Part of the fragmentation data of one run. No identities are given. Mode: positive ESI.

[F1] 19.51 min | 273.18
90.9503 = 0.11
185.0294 = 0.18
203.0620 = 0.18
204.8815 = 0.47
215.1791 = 0.20
227.1187 = 0.47
230.1849 = 0.09
240.9955 = 0.41
245.1150 = 0.11
255.1160 = 1.00

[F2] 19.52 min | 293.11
90.9523 = 1.00
159.8453 = 0.31
201.1041 = 0.75
230.8530 = 0.69
233.0178 = 0.17
235.0840 = 0.16
246.8288 = 0.55
261.0848 = 0.94
262.0913 = 0.19
275.1223 = 1.00

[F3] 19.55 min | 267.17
98.9592 = 0.24
154.9173 = 0.29
193.0316 = 0.14
207.1090 = 0.13
211.0698 = 0.74
220.9004 = 0.36
231.0366 = 0.14
234.8443 = 0.58
249.0947 = 1.00
258.1031 = 0.16

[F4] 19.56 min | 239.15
118.9088 = 0.15
132.9940 = 0.35
165.1188 = 0.14
177.0675 = 0.24
182.0173 = 0.29
195.0220 = 0.18
197.0793 = 0.25
202.9654 = 0.11
206.9239 = 0.82
220.9843 = 1.00

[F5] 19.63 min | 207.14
72.9661 = 0.18
88.9329 = 0.37
131.0053 = 0.42
132.9162 = 0.66
145.0850 = 0.34
151.0396 = 1.00
164.9973 = 0.16
174.8345 = 0.47
179.0774 = 0.12
188.9761 = 0.63

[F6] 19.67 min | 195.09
88.9161 = 0.22
130.8520 = 0.18
132.8855 = 0.24
136.0263 = 0.13
137.8957 = 1.00
149.0951 = 0.15
150.9485 = 0.13
152.9622 = 0.11
162.0941 = 0.13
177.0476 = 0.75

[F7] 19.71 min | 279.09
148.8551 = 0.67
200.9295 = 0.67
204.7956 = 1.00
219.0778 = 0.03
222.8796 = 0.06
232.9573 = 0.04
246.9698 = 0.38
261.0772 = 0.11

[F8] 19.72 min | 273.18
90.9349 = 0.05
171.0184 = 0.08
204.9110 = 0.25
212.9914 = 0.04
227.0346 = 0.26
241.0567 = 0.19
255.0828 = 1.00

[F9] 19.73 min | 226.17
165.9407 = 0.19
170.0056 = 0.97
180.0206 = 0.11
184.0911 = 0.69
190.8419 = 0.14
194.0231 = 0.62
198.1516 = 0.38
207.9332 = 1.00
208.9221 = 0.52
209.9888 = 0.19

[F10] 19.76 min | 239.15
88.9732 = 0.11
90.9165 = 0.09
133.0246 = 0.26
177.0538 = 0.09
178.8814 = 0.14
182.0698 = 0.23
192.9960 = 0.09
195.0241 = 0.23
206.9553 = 0.61
220.9464 = 1.00

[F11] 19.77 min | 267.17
154.9110 = 0.25
207.0603 = 0.26
208.9557 = 0.13
210.9775 = 0.70
224.9677 = 0.14
230.8698 = 0.13
234.9441 = 0.48
239.0676 = 0.12
248.9932 = 1.00
249.9421 = 0.11

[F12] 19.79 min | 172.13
71.8956 = 0.08
88.9430 = 0.76
90.0093 = 0.29
113.9498 = 0.15
128.0163 = 0.08
129.9857 = 0.13
136.9683 = 0.09
154.0520 = 0.52
155.0384 = 1.00
157.8585 = 0.13

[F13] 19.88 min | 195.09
88.9781 = 0.07
130.9494 = 0.04
133.0091 = 0.12
134.9269 = 0.04
138.0300 = 0.19
148.9981 = 0.05
150.9579 = 0.05
153.0891 = 0.09
162.8279 = 1.00
176.9174 = 0.24

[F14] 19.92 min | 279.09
148.8497 = 0.76
200.8851 = 0.68
204.8068 = 1.00
223.0320 = 0.06
232.9877 = 0.10
237.0827 = 0.03
246.9512 = 0.37
261.0979 = 0.06

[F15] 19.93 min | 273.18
187.9850 = 0.04
199.0363 = 0.06
204.8414 = 0.43
209.0090 = 0.04
214.8755 = 0.18
227.0099 = 0.21
229.1736 = 0.11
240.9674 = 0.38
242.9534 = 0.14
255.0934 = 1.00

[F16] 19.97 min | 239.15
89.0233 = 0.16
90.8885 = 0.18
132.9887 = 0.50
182.0741 = 0.23
182.9896 = 0.12
193.1573 = 0.15
195.0076 = 0.28
203.0560 = 0.15
206.9722 = 1.00
221.0120 = 0.78

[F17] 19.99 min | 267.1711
98.9389 = 0.19
154.9528 = 0.15
207.0470 = 0.12
209.0178 = 0.12
211.0189 = 0.62
221.0371 = 0.21
225.0813 = 0.12
234.9156 = 0.58
249.0926 = 1.00
250.1477 = 0.19

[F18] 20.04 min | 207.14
88.9565 = 0.43
131.0956 = 0.35
132.9588 = 0.74
145.0232 = 0.36
149.0512 = 0.23
150.9037 = 1.00
160.9164 = 0.26
173.8844 = 0.15
174.8516 = 0.85
188.9326 = 0.52

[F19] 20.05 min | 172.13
88.9182 = 0.88
90.0493 = 0.54
97.0559 = 0.17
113.9077 = 0.21
126.0416 = 0.14
128.1059 = 0.19
128.9099 = 0.10
143.9863 = 0.12
153.8605 = 0.90
155.0013 = 1.00

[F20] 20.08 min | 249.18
132.9911 = 0.03
160.9232 = 0.04
175.0495 = 0.06
189.0589 = 0.11
203.0762 = 0.08
207.1196 = 0.06
213.0792 = 0.04
216.7700 = 0.17
231.0149 = 1.00

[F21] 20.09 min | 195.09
88.9946 = 0.05
132.9622 = 0.07
134.9834 = 0.04
137.9417 = 0.31
138.9597 = 0.04
149.0192 = 0.04
152.9114 = 0.09
162.8457 = 1.00
176.8464 = 0.20

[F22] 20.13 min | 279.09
148.8407 = 0.56
200.9202 = 0.60
204.7567 = 1.00
222.9716 = 0.05
233.0664 = 0.08
247.0216 = 0.36
261.0052 = 0.09

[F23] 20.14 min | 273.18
204.8612 = 0.69
214.9405 = 0.14
216.9912 = 0.08
227.0471 = 0.35
228.1128 = 0.07
229.0843 = 0.25
237.0337 = 0.06
241.0215 = 0.26
245.0563 = 0.17
255.1234 = 1.00

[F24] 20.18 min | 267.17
98.9258 = 0.12
154.9919 = 0.20
184.9328 = 0.11
193.0936 = 0.13
209.0507 = 0.19
210.9275 = 0.66
220.8013 = 0.24
223.0804 = 0.14
234.9695 = 0.76
249.1465 = 1.00

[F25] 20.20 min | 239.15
88.9148 = 0.15
91.0206 = 0.22
133.0015 = 0.48
179.0965 = 0.20
182.0946 = 0.58
196.9216 = 0.23
206.9009 = 1.00
209.1320 = 0.14
211.0322 = 0.15
220.9576 = 0.77

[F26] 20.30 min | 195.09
88.9270 = 0.28
111.0095 = 0.08
132.9577 = 0.27
137.8406 = 1.00
148.9165 = 0.16
151.0248 = 0.21
152.9412 = 0.33
167.1404 = 0.11
177.0565 = 0.84
177.8906 = 0.15

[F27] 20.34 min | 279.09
148.8754 = 0.48
200.9671 = 0.60
204.7634 = 1.00
222.9605 = 0.05
232.9268 = 0.07
246.9276 = 0.37
260.9891 = 0.07

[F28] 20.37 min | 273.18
90.8658 = 0.15
199.0465 = 0.11
204.8066 = 0.38
215.0297 = 0.16
216.9900 = 0.06
227.1127 = 0.29
228.9106 = 0.10
241.0193 = 0.21
244.8890 = 0.09
255.0111 = 1.00

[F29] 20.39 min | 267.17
98.8662 = 0.17
154.8737 = 0.30
205.0298 = 0.15
210.9758 = 0.83
220.9939 = 0.35
231.1255 = 0.23
235.0366 = 0.48
239.1304 = 0.22
248.9778 = 1.00
249.9382 = 0.18

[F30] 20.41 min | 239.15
88.8881 = 0.25
132.9044 = 0.80
179.0851 = 0.18
182.0578 = 0.19
182.9613 = 0.17
194.9359 = 0.42
203.0992 = 0.22
206.7866 = 1.00
209.0209 = 0.23
220.9688 = 0.84

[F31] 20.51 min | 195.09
88.9866 = 0.09
106.9244 = 0.04
133.1192 = 0.13
135.1084 = 0.03
137.9142 = 0.17
148.9591 = 0.08
162.0565 = 0.04
162.8779 = 1.00
176.9925 = 0.18
180.7902 = 0.04

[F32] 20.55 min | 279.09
148.8517 = 0.66
167.1133 = 0.04
200.9111 = 1.00
204.2095 = 0.06
204.8589 = 0.80
211.0134 = 0.04
223.0475 = 0.06
233.0300 = 0.10
246.9506 = 0.27
261.0115 = 0.11

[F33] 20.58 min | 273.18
167.0124 = 0.05
177.0635 = 0.05
201.1423 = 0.10
204.8605 = 0.39
212.8905 = 0.09
214.8817 = 0.26
226.9736 = 0.19
228.9297 = 0.05
241.1148 = 0.25
255.0116 = 1.00

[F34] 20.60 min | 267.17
98.9373 = 0.15
180.8525 = 0.06
181.9967 = 0.07
192.9895 = 0.07
206.9874 = 0.09
211.0353 = 0.68
220.9632 = 0.07
234.9602 = 0.34
236.9735 = 0.10
248.9781 = 1.00

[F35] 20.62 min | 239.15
88.8749 = 0.27
132.9962 = 0.47
163.0293 = 0.15
177.0426 = 0.14
181.9515 = 0.36
195.0172 = 0.33
196.9063 = 0.23
203.0462 = 0.33
206.8070 = 1.00
221.0483 = 0.85

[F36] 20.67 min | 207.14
72.9332 = 0.12
88.9230 = 0.32
130.9716 = 0.41
132.8672 = 0.57
144.9872 = 0.48
150.9349 = 1.00
165.0078 = 0.13
174.8190 = 0.63
178.9577 = 0.15
188.9549 = 0.51

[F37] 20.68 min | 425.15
257.0749 = 0.10
288.9089 = 1.00
294.9678 = 0.10
337.2841 = 0.06
356.8046 = 0.81
364.9217 = 0.09
367.1795 = 0.06
391.2407 = 0.12
393.3110 = 0.39
407.3741 = 0.05

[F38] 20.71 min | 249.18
161.0057 = 0.04
173.0273 = 0.03
189.0098 = 0.11
203.0200 = 0.06
205.0255 = 0.04
216.8243 = 0.13
231.0215 = 1.00

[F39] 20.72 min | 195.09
88.9316 = 0.26
96.8894 = 0.07
107.0273 = 0.11
109.9975 = 0.10
133.0992 = 0.40
137.9882 = 1.00
138.9054 = 0.08
148.9558 = 0.23
152.9254 = 0.15
176.9830 = 0.66

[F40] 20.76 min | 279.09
148.8657 = 0.74
200.9646 = 0.92
204.7996 = 1.00
220.9437 = 0.05
222.9759 = 0.05
232.9561 = 0.06
246.8850 = 0.39
261.1244 = 0.10

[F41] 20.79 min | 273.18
184.8537 = 0.13
187.8155 = 0.08
204.9901 = 0.77
209.1425 = 0.07
215.0399 = 0.16
226.9216 = 0.39
241.0070 = 0.67
245.0298 = 0.09
255.0655 = 1.00
258.1015 = 0.08

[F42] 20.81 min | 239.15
88.9663 = 0.17
119.1370 = 0.07
123.0729 = 0.07
132.9335 = 0.38
182.1130 = 0.10
193.0952 = 0.07
194.9494 = 0.18
197.1299 = 0.15
206.8847 = 0.48
221.1116 = 1.00

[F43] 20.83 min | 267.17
98.9050 = 0.19
133.0579 = 0.05
210.9265 = 0.59
221.0088 = 0.20
225.0784 = 0.21
230.9349 = 0.16
235.0426 = 0.34
238.8261 = 0.14
249.0298 = 1.00
250.2067 = 0.05

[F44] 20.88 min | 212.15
118.9104 = 0.13
126.0285 = 0.16
141.9915 = 0.11
148.0309 = 0.10
163.1423 = 0.14
170.0771 = 0.53
179.9753 = 0.34
182.9795 = 0.09
193.9489 = 1.00
195.1753 = 0.30

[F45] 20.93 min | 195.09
130.8757 = 0.24
133.0186 = 0.39
135.0608 = 0.14
138.0030 = 0.94
148.9161 = 0.31
153.0270 = 0.11
158.8924 = 0.13
167.0119 = 0.25
177.0211 = 1.00
178.0193 = 0.08

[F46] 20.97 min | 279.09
148.8624 = 0.98
166.9390 = 0.03
200.8844 = 1.00
222.9816 = 0.09
233.0613 = 0.10
246.9362 = 0.44
261.0827 = 0.11

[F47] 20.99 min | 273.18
90.8661 = 0.17
191.1161 = 0.06
204.8449 = 0.32
212.9778 = 0.04
215.0033 = 0.18
217.2317 = 0.05
227.0331 = 0.32
229.0728 = 0.07
241.0051 = 0.34
254.9765 = 1.00

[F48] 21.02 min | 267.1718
155.0325 = 0.18
206.9297 = 0.10
210.8447 = 0.60
220.9219 = 0.42
224.8928 = 0.23
231.0497 = 0.10
235.0067 = 0.38
239.0971 = 0.13
249.0674 = 1.00
250.1478 = 0.14

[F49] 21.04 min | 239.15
88.8957 = 0.24
133.0211 = 0.44
177.0121 = 0.21
179.0691 = 0.14
181.9565 = 0.44
193.0067 = 0.50
194.9637 = 0.27
206.9705 = 0.84
209.1479 = 0.20
221.0574 = 1.00

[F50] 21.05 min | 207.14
89.0083 = 0.48
130.9447 = 0.17
132.8585 = 0.70
145.0115 = 0.35
150.8703 = 1.00
165.1429 = 0.11
174.8332 = 0.51
176.8043 = 0.10
179.0258 = 0.15
189.0539 = 0.60

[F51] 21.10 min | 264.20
190.9370 = 0.09
201.8174 = 0.08
217.8490 = 0.13
219.1122 = 0.37
222.0931 = 0.39
231.7527 = 1.00
235.9352 = 0.08
245.9514 = 0.48
247.0291 = 0.35
249.8777 = 0.17

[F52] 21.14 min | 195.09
88.8924 = 0.30
132.9858 = 0.40
134.9405 = 0.07
137.8829 = 1.00
138.8576 = 0.06
148.9539 = 0.23
151.0738 = 0.10
167.1516 = 0.08
176.9855 = 0.80
180.9682 = 0.08

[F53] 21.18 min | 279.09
80.8853 = 0.04
148.8834 = 1.00
200.9450 = 0.97
210.8794 = 0.03
220.8949 = 0.04
223.0757 = 0.07
233.0607 = 0.16
246.8880 = 0.40
261.0195 = 0.13

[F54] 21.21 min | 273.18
158.8470 = 0.12
188.9740 = 0.17
198.1081 = 0.14
202.9712 = 0.14
204.8159 = 0.83
214.8438 = 0.17
227.0839 = 0.24
240.8874 = 0.48
245.0860 = 0.13
255.1325 = 1.00

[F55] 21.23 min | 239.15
88.8820 = 0.16
132.8991 = 0.45
161.1007 = 0.08
179.0139 = 0.15
182.0753 = 0.23
192.8550 = 0.10
195.0540 = 0.20
202.9939 = 0.13
206.8956 = 0.70
221.0356 = 1.00

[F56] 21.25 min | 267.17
98.9515 = 0.12
154.8977 = 0.20
188.9404 = 0.10
210.1487 = 0.09
211.0144 = 0.49
220.9752 = 0.14
225.0624 = 0.10
231.0798 = 0.29
234.8889 = 0.40
248.9791 = 1.00

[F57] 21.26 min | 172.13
72.0839 = 0.04
88.9643 = 0.12
89.9566 = 0.09
139.8155 = 1.00
154.0317 = 0.09
154.9977 = 0.15

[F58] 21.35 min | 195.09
88.9120 = 0.10
132.9646 = 0.06
135.0722 = 0.04
137.9528 = 0.23
148.8799 = 0.07
162.8229 = 1.00
176.9904 = 0.20

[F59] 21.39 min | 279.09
148.8379 = 0.49
200.8525 = 0.50
204.8155 = 1.00
223.1714 = 0.06
232.9701 = 0.04
246.9391 = 0.26
261.2072 = 0.07

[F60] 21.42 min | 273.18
137.0801 = 0.05
157.0580 = 0.04
204.9328 = 0.38
211.0977 = 0.05
215.0191 = 0.10
227.1675 = 0.14
236.9820 = 0.06
241.0577 = 0.25
255.0987 = 1.00
258.9109 = 0.05

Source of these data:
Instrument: LTQ Orbitrap XL
Preparation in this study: LC-HRMS/MS on LTQ Orbitrap XL, positive electrospray ionization mode.
Study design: Non-target screening of polar organic contaminants in Swiss wastewater effluent using high resolution MS/MS.
Run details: material: wastewater effluent; method: positive mode, LTQ Orbitrap XL
Project: Characterising Swiss Wastewater with HR-MS/MS 2014
